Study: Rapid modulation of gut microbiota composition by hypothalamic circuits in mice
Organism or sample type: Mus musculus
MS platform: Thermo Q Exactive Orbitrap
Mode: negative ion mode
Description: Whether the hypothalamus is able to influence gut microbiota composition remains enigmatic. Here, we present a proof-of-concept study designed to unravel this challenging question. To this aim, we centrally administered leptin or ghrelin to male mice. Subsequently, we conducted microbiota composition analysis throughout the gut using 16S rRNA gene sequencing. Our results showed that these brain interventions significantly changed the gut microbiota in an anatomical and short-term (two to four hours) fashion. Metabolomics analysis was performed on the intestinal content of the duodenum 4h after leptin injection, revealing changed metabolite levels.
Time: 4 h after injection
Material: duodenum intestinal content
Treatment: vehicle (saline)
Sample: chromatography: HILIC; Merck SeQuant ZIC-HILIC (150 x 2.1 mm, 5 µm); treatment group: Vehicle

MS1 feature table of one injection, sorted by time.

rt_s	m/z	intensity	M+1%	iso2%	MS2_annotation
551	219.046	1.6e6	-	-
551	148.045	1.5e6	-	-
554	208.935	2.9e6	-	-
554	210.932	1.1e6	-	-
557	80.975	6.3e7	1	39
557	215.033	4.7e7	7	34
557	70.946	5.8e6	-	-
557	140.977	4.3e6	-	-
557	142.974	4.3e6	-	-
557	72.943	3.9e6	-	-
557	195.977	3.8e6	-	-
557	87.973	3.1e6	-	-
557	193.980	2.8e6	-	-
557	89.970	2.1e6	-	-
557	197.974	1.7e6	-	-
557	144.971	1.4e6	-	-
557	123.951	9.8e5	-	-
557	125.948	9.4e5	-	-
561	61.988	2.7e6	-	-
564	197.809	6.7e6	2	42
564	218.966	2.4e6	3	27
564	316.188	1.8e6	15	-
564	259.130	1.8e6	13	-
564	352.165	1.6e6	15	32
564	199.038	1.2e6	-	-
564	302.172	1.1e6	-	-
564	338.149	9.9e5	-	-
564	128.037	9.4e5	-	-
567	91.004	1.6e8	-	-
567	160.843	2.9e7	2	95
567	164.837	8.5e6	3	10
567	195.812	5.0e6	-	-
567	187.110	4.6e6	9	-
567	245.043	3.6e6	8	33
567	255.822	3.4e6	-	-
567	117.021	3.4e6	-	-
567	257.819	3.1e6	-	-
567	432.192	2.8e6	-	-
567	158.848	1.7e6	-	-
567	259.816	1.1e6	-	-
567	423.201	8.2e5	24	32
571	411.147	4.2e6	-	-
571	221.094	3.4e6	11	-
571	375.171	3.1e6	-	-
571	373.209	3.0e6	21	-	C16H29N4O6-
571	231.135	2.4e6	10	-
571	149.996	1.9e6	-	-
571	93.009	1.5e6	-	-
571	409.186	1.5e6	-	-
571	454.267	1.0e6	-	-
571	132.869	1.0e6	-	-
571	187.862	8.9e5	-	-
577	316.151	1.6e6	13	-	C13H22N3O6-
577	105.020	1.4e6	4	-
577	126.937	1.3e6	3	67
577	208.935	1.1e6	-	-
580	379.175	3.6e6	14	32
580	305.018	2.3e6	-	-
580	459.246	8.9e5	22	-
584	91.004	1.7e8	-	-
584	343.199	4.1e6	15	-
584	164.837	3.5e6	-	-
584	258.146	2.4e6	13	-
584	244.130	1.9e6	-	-	C10H18N3O4-
584	334.144	1.2e6	-	-
584	219.081	1.0e6	8	-
584	357.214	9.8e5	-	-
584	140.987	9.8e5	-	-
584	594.241	9.5e5	30	-
584	488.272	9.0e5	22	-
587	217.120	4.6e6	10	-
587	251.104	2.1e6	11	-
587	463.186	1.1e6	-	-
590	259.130	1.5e6	11	-
590	91.002	1.2e6	-	-
590	278.114	9.1e5	-	-
590	585.289	8.5e5	29	-
593	215.033	2.1e7	6	31
593	225.062	1.4e7	7	-
593	179.057	8.4e6	6	-
593	89.025	5.6e6	-	-
593	61.988	5.4e6	-	-
593	322.141	5.0e6	17	-	C15H20N3O5-
593	242.052	3.3e6	5	-
593	288.156	1.6e6	15	-
593	161.047	8.6e5	-	-
597	180.068	2.1e7	9	-
597	117.021	3.6e6	-	-
597	529.262	2.3e6	25	-
597	190.095	1.8e6	-	-
597	226.072	1.1e6	-	-
597	401.204	9.0e5	-	-
600	386.204	1.0e6	-	-
603	162.078	1.3e7	6	-
603	152.050	1.8e6	-	-
603	251.104	1.3e6	-	-
603	245.114	1.1e6	-	-
603	105.020	9.5e5	-	-
606	245.984	1.1e6	-	-
606	140.987	9.4e5	-	-
